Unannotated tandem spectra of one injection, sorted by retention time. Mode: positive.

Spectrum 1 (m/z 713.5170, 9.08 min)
ProductMz,RA
171.138,2
172.144,1
283.262,2
284.264,1
311.289,1
710.497,1
710.552,1
711.500,1
713.516,100

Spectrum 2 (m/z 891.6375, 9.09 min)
ProductMz,RA
201.159,3
283.259,7
309.274,8
323.260,5
367.355,8
368.361,11
411.378,3
887.620,6
889.657,3
891.630,100

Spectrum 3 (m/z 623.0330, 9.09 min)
ProductMz,RA
393.972,21
413.975,18
415.972,16
455.987,18
475.994,22
477.987,43
540.006,100
541.008,12
558.019,31
623.031,90

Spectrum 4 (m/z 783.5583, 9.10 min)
ProductMz,RA
133.084,3
171.135,4
172.142,2
262.251,3
309.276,4
310.280,3
367.355,58
368.360,17
369.365,2
783.555,100

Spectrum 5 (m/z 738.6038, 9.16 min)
ProductMz,RA
133.085,10
171.134,8
177.113,6
309.279,10
323.249,6
367.354,62
368.360,20
393.369,100
394.372,37
735.586,6

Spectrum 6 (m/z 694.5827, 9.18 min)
ProductMz,RA
133.084,6
171.134,21
172.136,10
309.276,37
310.279,22
311.290,13
367.354,54
368.360,21
393.369,100
394.370,31

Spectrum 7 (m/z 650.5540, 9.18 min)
ProductMz,RA
133.087,2
264.259,2
283.260,7
311.291,4
323.258,3
367.353,100
368.358,21
369.361,6
393.369,21
394.377,6

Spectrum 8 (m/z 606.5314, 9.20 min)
ProductMz,RA
111.117,7
165.089,8
190.897,8
265.174,7
311.301,11
367.289,9
367.354,100
368.358,21
393.376,28
604.485,10

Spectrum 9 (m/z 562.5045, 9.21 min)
ProductMz,RA
95.087,7
137.100,9
177.169,7
263.257,7
284.276,10
367.274,13
367.361,100
368.361,31
368.401,7
393.374,8

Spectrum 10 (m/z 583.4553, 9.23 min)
ProductMz,RA
283.261,2
283.294,2
285.249,3
581.443,100
581.572,2
583.457,44

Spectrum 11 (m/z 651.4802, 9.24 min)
ProductMz,RA
221.968,4
246.838,4
309.278,8
311.305,10
323.271,5
424.771,5
649.325,8
649.409,5
649.465,9
651.488,100

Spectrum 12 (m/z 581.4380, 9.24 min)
ProductMz,RA
111.103,7
279.224,7
282.276,10
283.267,16
296.277,8
297.297,9
300.300,7
579.431,9
579.471,9
581.436,100

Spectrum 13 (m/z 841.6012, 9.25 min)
ProductMz,RA
185.151,12
186.152,6
309.279,13
310.272,9
323.258,5
583.388,6
837.636,8
838.606,8
839.591,25
841.592,100

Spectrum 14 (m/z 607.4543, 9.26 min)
ProductMz,RA
176.061,1
282.275,1
311.288,1
325.206,1
339.290,1
393.374,1
604.403,1
605.446,1
605.483,1
607.454,100

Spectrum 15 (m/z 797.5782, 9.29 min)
ProductMz,RA
185.160,4
186.157,5
309.278,8
310.275,3
311.295,5
539.346,3
607.492,4
794.584,5
795.589,15
797.574,100

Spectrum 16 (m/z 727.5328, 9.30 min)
ProductMz,RA
259.122,10
262.256,76
263.253,18
284.289,14
309.275,17
311.294,34
723.571,16
724.557,54
725.558,23
727.532,100

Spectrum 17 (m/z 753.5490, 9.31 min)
ProductMz,RA
185.153,3
186.162,2
262.256,4
309.283,3
310.282,2
311.299,2
341.294,2
749.548,3
751.564,9
753.552,100

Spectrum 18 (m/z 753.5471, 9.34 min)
ProductMz,RA
185.155,7
262.252,20
263.262,7
309.272,8
495.311,5
495.333,6
659.513,6
750.572,9
751.567,21
753.546,100

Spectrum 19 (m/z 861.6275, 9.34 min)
ProductMz,RA
183.139,5
305.242,6
309.274,11
323.247,4
359.143,4
382.374,13
583.391,5
662.634,5
859.602,7
861.630,100

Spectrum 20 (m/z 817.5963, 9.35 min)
ProductMz,RA
109.109,1
211.168,2
243.208,1
283.264,1
309.278,3
381.368,5
382.373,5
463.257,1
815.570,4
817.596,100

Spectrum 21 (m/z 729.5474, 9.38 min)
ProductMz,RA
309.275,1
311.293,1
381.370,2
382.376,3
383.379,1
585.484,1
586.483,1
589.480,1
727.520,1
729.548,100

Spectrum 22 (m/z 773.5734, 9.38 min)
ProductMz,RA
211.174,1
283.259,2
309.277,3
310.276,1
381.372,3
382.373,5
608.488,1
771.544,5
771.610,2
773.570,100

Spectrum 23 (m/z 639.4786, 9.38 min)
ProductMz,RA
154.123,3
229.127,4
241.097,3
310.303,7
310.340,3
311.283,4
312.305,3
636.483,4
637.456,8
639.485,100

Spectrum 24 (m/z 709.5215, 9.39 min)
ProductMz,RA
142.938,39
279.243,6
311.301,6
381.369,100
382.372,33
383.375,7
706.527,10
707.339,5
707.528,10
709.524,72

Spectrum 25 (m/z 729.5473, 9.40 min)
ProductMz,RA
164.925,2
303.213,2
309.273,4
310.282,2
311.295,6
382.374,2
587.501,4
727.497,3
727.551,2
729.542,100

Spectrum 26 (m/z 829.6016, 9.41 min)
ProductMz,RA
133.093,5
171.146,6
199.168,6
283.198,4
283.260,17
284.268,11
289.125,5
826.620,7
827.623,7
829.601,100

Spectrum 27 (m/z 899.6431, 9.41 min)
ProductMz,RA
199.168,100
201.169,24
256.245,26
309.285,81
310.282,27
312.305,25
321.242,30
669.451,25
897.608,32
897.684,47

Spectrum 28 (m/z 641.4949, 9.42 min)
ProductMz,RA
185.150,1
309.323,1
310.308,2
311.289,1
311.323,1
327.333,1
328.336,1
383.377,1
639.476,12
641.490,100

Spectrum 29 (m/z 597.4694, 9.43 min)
ProductMz,RA
243.124,1
280.263,1
309.328,1
310.308,2
311.314,3
312.313,1
319.221,1
595.447,26
597.463,100

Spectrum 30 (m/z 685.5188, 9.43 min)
ProductMz,RA
264.266,7
282.275,11
311.294,5
312.293,8
585.475,5
587.489,6
589.472,5
590.488,4
683.488,7
685.516,100

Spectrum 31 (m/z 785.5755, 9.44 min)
ProductMz,RA
199.168,6
200.168,4
283.260,5
284.255,3
309.275,3
310.283,2
311.290,2
321.243,1
782.607,2
785.574,100

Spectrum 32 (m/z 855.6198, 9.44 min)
ProductMz,RA
199.168,8
299.060,2
301.061,3
309.278,5
310.280,4
311.286,2
355.071,4
356.072,2
357.073,4
855.614,100

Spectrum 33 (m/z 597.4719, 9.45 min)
ProductMz,RA
118.088,3
262.252,2
298.285,4
309.274,3
310.317,18
311.313,12
312.313,3
327.332,2
595.455,100
597.468,76

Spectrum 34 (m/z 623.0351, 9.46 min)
ProductMz,RA
393.977,20
415.975,14
455.991,19
475.996,31
477.990,35
540.006,99
541.013,16
558.018,36
621.469,60
623.032,100

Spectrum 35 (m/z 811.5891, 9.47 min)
ProductMz,RA
199.169,5
200.173,4
255.235,2
303.235,1
309.282,6
310.281,4
311.287,1
808.695,1
809.653,2
811.599,100

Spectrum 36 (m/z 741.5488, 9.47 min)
ProductMz,RA
199.174,58
227.211,47
283.238,48
283.264,100
309.278,58
311.294,58
737.580,51
738.603,48
738.649,56
739.458,55

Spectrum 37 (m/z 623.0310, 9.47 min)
ProductMz,RA
393.973,24
415.970,15
455.989,15
475.997,17
477.993,39
540.007,100
541.009,15
558.017,29
621.469,39
623.034,88

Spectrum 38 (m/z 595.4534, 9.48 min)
ProductMz,RA
309.328,19
310.313,100
311.313,19
312.316,5
327.335,16
328.345,8
338.342,4
593.465,5
593.615,3
595.456,37

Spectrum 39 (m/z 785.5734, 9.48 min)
ProductMz,RA
110.104,5
144.933,5
199.171,12
309.277,12
311.294,10
323.251,5
395.378,4
783.493,4
783.573,5
785.577,100

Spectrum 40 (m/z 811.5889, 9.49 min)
ProductMz,RA
199.169,4
200.174,3
283.261,1
309.280,5
310.283,2
807.651,1
809.580,2
809.601,2
809.637,2
811.589,100

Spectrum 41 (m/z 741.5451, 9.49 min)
ProductMz,RA
111.082,2
143.105,2
171.135,2
199.164,3
283.274,3
311.294,2
569.413,2
601.474,2
739.486,2
741.547,100

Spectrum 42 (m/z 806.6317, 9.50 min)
ProductMz,RA
171.133,14
172.139,7
199.169,100
200.173,14
309.276,53
310.282,13
323.256,6
337.305,18
803.609,5
804.605,12

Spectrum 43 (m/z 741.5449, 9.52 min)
ProductMz,RA
132.101,3
171.132,3
172.142,2
262.249,4
283.259,3
309.279,4
311.289,6
312.293,2
723.604,3
741.539,100

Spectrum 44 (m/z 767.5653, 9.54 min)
ProductMz,RA
250.252,3
262.250,20
263.249,2
280.266,4
309.274,2
310.282,1
572.535,2
763.569,1
765.610,7
767.558,100

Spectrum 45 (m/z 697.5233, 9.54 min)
ProductMz,RA
172.133,1
245.239,2
284.281,1
305.248,2
309.264,2
559.500,2
694.528,2
695.472,1
695.548,2
697.515,100

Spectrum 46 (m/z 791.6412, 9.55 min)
ProductMz,RA
283.266,9
309.275,14
311.296,6
312.311,9
377.301,7
437.324,6
558.503,6
789.498,9
789.552,14
791.636,100

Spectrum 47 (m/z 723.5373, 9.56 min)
ProductMz,RA
102.130,1
142.936,1
199.171,1
200.181,1
309.276,2
310.283,1
311.286,1
411.351,1
721.552,1
723.537,100

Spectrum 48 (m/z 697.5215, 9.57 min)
ProductMz,RA
149.088,3
177.110,3
195.121,4
309.280,4
310.284,4
311.299,5
599.489,4
694.554,4
695.581,4
697.523,100

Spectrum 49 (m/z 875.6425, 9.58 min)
ProductMz,RA
142.939,1
177.114,1
178.111,1
283.258,1
309.281,1
395.389,3
396.394,6
397.394,2
709.428,1
875.643,100

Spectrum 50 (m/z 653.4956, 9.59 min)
ProductMz,RA
133.082,2
143.105,1
177.103,1
252.249,1
283.261,1
309.285,1
312.300,1
319.234,1
324.273,1
653.495,100

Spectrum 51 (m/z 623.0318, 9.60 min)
ProductMz,RA
331.951,20
393.971,39
413.974,18
415.969,19
455.988,31
475.992,20
477.990,49
540.007,100
558.017,39
623.029,84

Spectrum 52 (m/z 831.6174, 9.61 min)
ProductMz,RA
395.385,4
396.391,4
397.397,1
831.614,100

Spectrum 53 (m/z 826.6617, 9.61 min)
ProductMz,RA
133.087,7
177.117,4
393.383,2
395.332,7
395.392,100
396.398,23
397.400,7
823.643,7
824.649,5
826.661,4

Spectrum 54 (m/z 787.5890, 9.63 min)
ProductMz,RA
309.294,1
395.392,3
396.394,4
397.402,2
787.595,100

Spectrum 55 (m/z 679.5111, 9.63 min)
ProductMz,RA
107.096,2
133.086,2
142.948,3
261.215,2
311.296,2
395.392,10
396.397,3
677.476,2
677.539,2
679.515,100

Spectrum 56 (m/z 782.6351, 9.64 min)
ProductMz,RA
133.084,6
177.116,2
395.389,100
396.391,26
397.401,4
779.598,11
780.608,5

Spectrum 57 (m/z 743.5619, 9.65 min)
ProductMz,RA
283.272,37
311.283,24
395.324,41
395.392,74
396.339,43
396.389,100
397.403,47
397.459,37
647.554,28
741.523,22

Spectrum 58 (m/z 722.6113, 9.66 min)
ProductMz,RA
142.936,2
221.139,2
327.202,2
395.388,100
396.391,27
397.397,5
421.400,3
719.555,5
720.586,3
722.602,31

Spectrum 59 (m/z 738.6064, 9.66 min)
ProductMz,RA
133.086,5
142.939,16
177.110,3
309.279,4
395.388,100
396.390,28
397.398,3
617.493,3
735.572,6
736.578,5

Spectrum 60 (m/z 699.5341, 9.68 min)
ProductMz,RA
217.150,47
283.223,36
283.262,100
309.214,41
309.289,47
310.306,69
311.285,47
396.391,56
603.519,36
697.511,42

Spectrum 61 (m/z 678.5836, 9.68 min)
ProductMz,RA
95.084,8
133.090,6
142.939,6
283.278,8
311.293,7
339.296,7
395.341,7
395.391,100
396.393,21
675.557,10

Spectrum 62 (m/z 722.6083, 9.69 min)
ProductMz,RA
143.121,4
395.380,11
396.394,4
421.393,6
533.378,4
685.447,4
719.570,12
720.569,8
720.614,5
722.601,100

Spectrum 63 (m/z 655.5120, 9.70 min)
ProductMz,RA
95.082,2
251.235,2
283.260,6
309.279,3
310.281,3
311.290,8
312.296,3
577.471,2
653.496,4
655.504,100

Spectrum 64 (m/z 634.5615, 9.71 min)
ProductMz,RA
147.083,31
199.169,53
251.041,32
321.251,36
395.392,100
396.402,52
631.479,74
632.434,32
632.499,58
632.535,39

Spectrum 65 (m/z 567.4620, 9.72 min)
ProductMz,RA
102.092,3
207.209,2
229.111,2
273.027,3
282.279,6
291.122,3
310.322,4
311.331,2
565.436,46
567.456,100

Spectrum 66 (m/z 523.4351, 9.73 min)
ProductMz,RA
130.133,4
253.043,4
257.157,4
282.296,3
309.155,4
340.977,4
352.236,3
399.256,4
457.382,4
523.433,100

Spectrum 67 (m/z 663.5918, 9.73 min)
ProductMz,RA
163.106,2
185.117,2
185.146,2
309.237,2
311.297,2
660.531,1
661.501,5
661.549,5
661.581,7
663.587,100

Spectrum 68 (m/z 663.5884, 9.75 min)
ProductMz,RA
119.081,2
165.113,2
185.152,5
265.251,2
297.273,1
309.283,2
312.296,2
661.421,1
661.577,13
663.591,100

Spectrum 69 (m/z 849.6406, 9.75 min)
ProductMz,RA
255.231,3
283.265,4
309.287,6
310.282,3
311.306,2
312.304,2
543.012,2
847.552,4
847.631,47
849.643,100

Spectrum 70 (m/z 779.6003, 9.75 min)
ProductMz,RA
213.186,3
283.276,2
284.274,1
307.264,2
309.284,2
495.321,2
776.617,2
777.464,2
777.581,42
779.600,100

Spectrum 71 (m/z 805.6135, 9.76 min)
ProductMz,RA
199.132,7
283.261,9
307.265,10
309.273,10
309.293,10
310.296,6
636.537,11
803.530,8
803.616,63
805.626,100

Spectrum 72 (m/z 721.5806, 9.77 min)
ProductMz,RA
142.935,1
283.255,2
284.259,1
311.287,1
618.520,1
667.494,1
719.465,1
719.517,1
719.563,2
721.578,100

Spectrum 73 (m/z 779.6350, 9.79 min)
ProductMz,RA
142.931,6
283.258,7
309.262,6
575.333,7
776.443,8
776.537,15
776.592,19
777.420,18
777.521,75
777.570,100

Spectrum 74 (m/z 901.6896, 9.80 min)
ProductMz,RA
142.925,20
227.181,39
283.237,51
284.250,19
311.266,17
311.302,16
735.359,16
784.509,15
899.598,18
901.684,100

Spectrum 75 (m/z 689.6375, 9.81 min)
ProductMz,RA
213.167,50
283.261,100
309.243,63
311.270,58
312.291,73
423.326,50
588.557,68
589.428,55
687.500,88
687.528,87

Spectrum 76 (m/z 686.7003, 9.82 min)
ProductMz,RA
121.096,27
311.279,100
311.311,44
587.531,42
683.467,29
683.511,46
683.587,32
684.467,30
684.572,32
684.619,23

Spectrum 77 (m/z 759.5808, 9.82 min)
ProductMz,RA
142.931,46
262.249,55
263.249,39
283.256,55
284.252,59
309.262,55
311.279,43
617.477,92
618.497,78
757.520,100

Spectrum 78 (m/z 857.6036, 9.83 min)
ProductMz,RA
227.193,7
227.219,5
228.213,5
229.194,3
283.213,5
283.257,15
284.246,3
284.269,5
284.292,5
857.615,100

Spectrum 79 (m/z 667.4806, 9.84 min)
ProductMz,RA
283.244,8
311.291,13
663.613,8
664.570,31
664.646,17
665.480,7
665.556,12
665.602,17
665.662,8
667.490,100

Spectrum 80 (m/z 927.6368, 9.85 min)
ProductMz,RA
142.934,26
227.203,57
228.209,63
272.248,20
283.272,36
309.277,30
310.273,22
925.761,21
925.812,24
927.637,100

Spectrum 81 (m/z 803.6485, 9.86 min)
ProductMz,RA
227.195,57
283.253,51
307.247,46
309.276,53
310.283,66
635.510,46
636.533,54
801.513,69
801.597,100
801.652,86

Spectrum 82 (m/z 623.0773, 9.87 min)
ProductMz,RA
287.939,30
331.946,31
413.966,32
415.989,33
455.967,28
475.978,27
477.985,51
540.006,100
540.063,41
557.998,37

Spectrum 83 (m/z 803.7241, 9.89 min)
ProductMz,RA
142.954,21
164.943,11
227.157,11
227.215,41
283.253,26
283.295,31
325.201,11
636.594,12
801.594,97
801.686,100

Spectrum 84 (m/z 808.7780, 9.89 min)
ProductMz,RA
199.157,12
227.221,100
228.197,20
228.215,24
283.268,99
283.295,95
284.285,26
805.584,14
805.709,11
806.712,9

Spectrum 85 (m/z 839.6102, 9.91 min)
ProductMz,RA
227.201,100
228.216,47
283.263,79
303.249,86
304.251,38
309.283,45
310.285,33
310.309,33
836.664,28
837.700,31

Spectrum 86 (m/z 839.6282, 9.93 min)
ProductMz,RA
227.200,76
228.198,72
229.192,26
283.253,68
283.310,27
284.255,35
303.231,58
309.273,100
309.325,24
310.281,74

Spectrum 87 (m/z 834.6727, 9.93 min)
ProductMz,RA
227.197,100
228.200,18
228.237,7
271.211,4
309.201,7
309.275,76
309.323,41
310.229,6
310.273,18
311.281,4

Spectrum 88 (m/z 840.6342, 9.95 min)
ProductMz,RA
283.257,6
283.294,6
309.269,6
310.278,7
323.269,5
837.589,6
837.662,5
838.630,18
838.767,7
840.644,100

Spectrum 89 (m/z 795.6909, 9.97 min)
ProductMz,RA
227.223,58
228.220,50
283.280,86
303.234,62
309.253,47
309.299,40
310.295,100
792.608,40
793.674,75

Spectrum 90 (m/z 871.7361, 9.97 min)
ProductMz,RA
142.944,20
309.279,25
444.129,18
867.669,18
868.651,17
869.617,32
869.653,50
869.708,18
869.756,32
871.737,100

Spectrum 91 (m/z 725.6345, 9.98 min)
ProductMz,RA
142.953,93
270.037,57
283.188,64
309.260,65
447.124,63
722.581,100
723.508,64
723.600,61
723.661,70
723.842,57

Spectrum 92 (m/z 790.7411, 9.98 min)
ProductMz,RA
227.219,100
228.199,18
228.223,22
253.271,4
283.284,5
309.287,84
309.313,80
310.238,9
310.275,21
310.337,19

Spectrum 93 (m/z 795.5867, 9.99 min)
ProductMz,RA
142.935,1
227.186,1
227.212,1
283.176,1
283.271,2
303.240,1
309.280,2
310.284,2
793.624,1
795.596,100

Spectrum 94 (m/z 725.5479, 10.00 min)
ProductMz,RA
164.879,56
227.205,68
283.258,76
587.542,60
661.517,64
685.405,60
722.543,100
722.680,80
723.400,57
723.568,65

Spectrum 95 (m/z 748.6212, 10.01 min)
ProductMz,RA
227.179,53
227.214,100
228.218,32
303.258,32
309.238,31
309.304,62
310.234,19
745.574,19
746.595,26
748.625,39

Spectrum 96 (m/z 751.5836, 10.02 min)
ProductMz,RA
142.939,41
227.203,56
283.243,100
309.264,35
309.292,36
747.543,32
748.574,36
748.636,41
749.532,46
749.608,69

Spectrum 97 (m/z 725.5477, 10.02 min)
ProductMz,RA
142.946,5
164.928,5
227.200,4
309.320,4
312.293,4
721.616,5
722.525,4
723.532,4
723.577,5
725.537,100

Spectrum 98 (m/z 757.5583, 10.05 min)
ProductMz,RA
309.307,54
617.437,99
617.484,100
617.530,97
617.587,64
753.536,54
753.593,58
753.684,51
754.503,57
754.603,49

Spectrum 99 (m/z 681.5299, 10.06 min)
ProductMz,RA
261.208,1
311.285,1
677.508,1
677.587,1
678.506,1
678.565,3
679.483,1
679.592,2
679.661,1
681.527,100

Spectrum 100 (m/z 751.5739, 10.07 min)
ProductMz,RA
111.110,44
240.950,49
283.256,88
747.616,59
748.552,66
748.602,80
749.544,92
749.589,100
749.671,58
749.706,50

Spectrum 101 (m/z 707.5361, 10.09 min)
ProductMz,RA
107.084,47
142.935,65
283.252,29
283.294,33
309.279,30
587.508,49
704.553,47
705.523,74
705.594,100
705.681,34

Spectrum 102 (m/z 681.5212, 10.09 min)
ProductMz,RA
662.594,6
678.506,12
678.549,19
678.586,20
678.654,5
678.689,8
679.446,5
679.571,20
679.683,9
681.528,100

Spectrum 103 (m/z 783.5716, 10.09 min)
ProductMz,RA
517.420,10
643.520,26
643.587,14
779.593,14
780.469,14
780.576,15
781.602,50
781.669,19
781.739,27
783.580,100

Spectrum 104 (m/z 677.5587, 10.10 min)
ProductMz,RA
133.090,64
176.063,55
199.171,61
247.885,55
260.097,56
309.283,89
312.296,55
341.245,53
675.480,84
675.566,100

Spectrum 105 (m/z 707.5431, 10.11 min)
ProductMz,RA
142.923,1
142.962,1
283.255,1
313.280,1
705.478,2
705.500,2
705.565,2
705.602,2
705.635,3
707.543,100

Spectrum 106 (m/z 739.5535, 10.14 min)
ProductMz,RA
142.941,100
618.455,20
643.545,15
736.495,17
736.639,21
737.425,23
737.542,41
737.633,51
737.701,33
737.742,30

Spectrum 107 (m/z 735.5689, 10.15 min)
ProductMz,RA
142.939,100
303.227,12
309.277,11
617.517,25
618.518,8
732.607,9
733.473,8
733.559,49
733.669,15
735.577,63

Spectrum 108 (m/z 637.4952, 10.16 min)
ProductMz,RA
95.084,2
191.025,2
227.220,2
233.092,2
310.309,2
354.336,2
355.325,2
499.291,2
635.550,2
637.493,100

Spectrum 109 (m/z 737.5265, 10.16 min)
ProductMz,RA
142.936,100
284.267,8
339.284,9
617.508,52
618.511,20
643.515,8
733.569,18
734.557,23
735.516,11
735.583,50

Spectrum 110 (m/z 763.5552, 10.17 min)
ProductMz,RA
142.936,100
617.513,44
617.636,9
618.488,11
618.524,15
635.538,8
643.506,17
644.528,19
761.580,50
761.721,22

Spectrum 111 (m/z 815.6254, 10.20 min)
ProductMz,RA
142.934,67
283.289,58
311.276,100
321.817,30
323.286,32
371.148,31
424.367,36
515.272,31
643.543,33
812.691,31

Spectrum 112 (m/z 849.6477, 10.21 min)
ProductMz,RA
227.124,55
241.089,47
307.254,55
309.272,85
310.270,57
311.295,55
371.049,48
661.314,42
847.612,100
847.674,71

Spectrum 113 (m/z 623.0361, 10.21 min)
ProductMz,RA
327.214,55
331.963,63
455.988,89
477.872,52
477.996,67
540.013,83
540.066,66
558.001,74
621.462,90
621.526,100

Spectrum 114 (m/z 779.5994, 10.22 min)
ProductMz,RA
223.101,3
227.208,4
233.118,3
283.256,5
307.250,3
311.289,5
383.210,3
612.407,3
777.589,16
779.602,100

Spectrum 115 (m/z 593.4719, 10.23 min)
ProductMz,RA
105.076,91
109.109,100
175.867,63
177.170,75
262.273,84
310.347,65
311.308,68
312.233,69
327.115,63
556.265,90

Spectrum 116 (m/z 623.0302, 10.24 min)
ProductMz,RA
393.989,14
416.990,14
455.987,20
476.005,28
477.991,38
539.917,18
540.012,100
557.981,14
558.029,19
621.509,17

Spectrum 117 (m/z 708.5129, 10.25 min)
ProductMz,RA
439.203,22
495.264,100
496.268,34
497.271,5
551.327,92
552.331,32
607.391,73
608.393,29
663.450,37
664.458,17

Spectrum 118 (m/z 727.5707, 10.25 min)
ProductMz,RA
685.435,100
686.438,49
687.448,13
727.568,26

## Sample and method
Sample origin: Actinomycetes
Dataset: T ISH SEVEN STRAIN MODELLING
